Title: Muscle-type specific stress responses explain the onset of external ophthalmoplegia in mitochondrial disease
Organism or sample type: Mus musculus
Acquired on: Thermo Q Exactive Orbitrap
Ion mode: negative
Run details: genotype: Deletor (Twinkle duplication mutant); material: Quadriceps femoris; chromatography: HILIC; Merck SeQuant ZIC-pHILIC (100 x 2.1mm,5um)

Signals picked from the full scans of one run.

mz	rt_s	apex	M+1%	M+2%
133.051	255	3.1e5	-	-
87.045	256	2.8e5	-	-
212.002	257	2.1e6	-	-
179.035	257	3.0e5	-	-
347.886	258	5.0e5	-	-
103.015	258	2.6e5	-	-
218.104	260	7.8e6	12	-
262.067	260	3.4e5	-	-
484.850	260	2.5e5	-	-
163.061	260	2.2e5	-	-
59.014	261	3.0e6	-	-
240.085	261	8.3e5	-	-
194.049	261	2.9e5	-	-
250.940	262	3.7e5	-	-
135.971	262	2.9e5	-	-
132.013	263	4.7e5	-	-
73.030	265	1.3e6	-	-
111.020	265	1.2e6	-	-
57.976	265	1.2e6	-	-
207.088	265	2.9e5	-	-
117.020	265	1.9e5	-	-
188.935	267	3.0e5	-	-
61.006	268	8.6e6	-	-
60.980	268	7.9e6	-	-
166.958	268	5.0e6	-	-
127.040	268	4.1e5	-	-
59.014	270	2.7e6	-	-
100.002	270	4.6e5	-	-
91.029	270	2.9e5	-	-
162.960	272	4.4e6	-	-
237.125	272	3.0e5	-	-
134.047	274	1.4e6	-	-
130.051	274	7.7e5	-	-
129.019	274	6.8e5	-	-
56.996	276	4.1e6	-	-
250.940	277	4.1e5	-	-
110.976	278	1.1e6	-	-
59.997	278	2.8e5	-	-
60.930	279	4.0e5	-	-
59.014	281	2.8e6	-	-
163.061	281	3.9e5	-	-
301.093	281	1.9e5	-	-
215.129	284	3.4e5	-	-
56.996	290	3.8e6	-	-
60.980	291	8.6e6	-	-
61.006	292	8.6e6	-	-
59.025	293	2.1e5	-	-
60.942	295	1.1e6	-	-
250.940	295	2.0e5	-	-
61.006	296	6.4e6	-	-
60.980	297	8.5e6	-	-
166.018	297	1.0e6	-	-
103.041	298	2.6e6	-	-
347.886	298	2.6e5	-	-
73.030	298	2.4e5	-	-
89.022	299	1.6e6	-	-
112.052	302	4.5e6	-	-
237.125	302	3.0e5	-	-
135.971	303	2.3e5	-	-
62.013	307	5.1e5	-	-
143.108	307	3.1e5	-	-
60.009	309	5.5e5	-	-
168.067	310	5.2e5	-	-
61.005	311	5.6e6	-	-
60.997	311	1.3e6	-	-
90.026	311	3.8e5	-	-
289.141	312	1.7e6	15	-
196.029	312	1.1e6	-	-
227.202	313	4.3e5	-	-
60.997	317	1.4e6	-	-
204.914	318	4.1e5	-	-
121.041	320	1.2e6	-	-
89.038	320	3.6e5	-	-
92.032	320	3.3e5	-	-
80.965	321	3.2e5	-	-
187.048	323	6.8e5	-	-
89.047	324	4.3e6	-	-
89.016	324	1.5e6	-	-
160.062	325	1.3e6	-	-
204.064	325	6.0e5	-	-
181.051	326	2.3e6	-	-
237.125	326	3.9e5	-	-
61.006	327	5.9e6	-	-
60.980	328	2.1e6	-	-
189.046	328	5.5e5	-	-
115.021	330	3.5e5	-	-
408.142	331	5.5e5	-	-
89.002	332	8.1e6	-	-
89.020	332	2.3e6	-	-
265.044	333	2.4e6	-	-
243.062	334	4.8e6	9	-
306.058	334	6.0e5	-	-
173.007	334	5.1e5	-	-
111.020	335	6.0e6	-	-
201.038	335	1.3e6	-	-
305.037	335	1.3e6	-	-
178.018	335	9.8e5	-	-
333.094	335	7.3e5	-	-
327.045	335	7.3e5	-	-
221.012	337	8.9e5	-	-
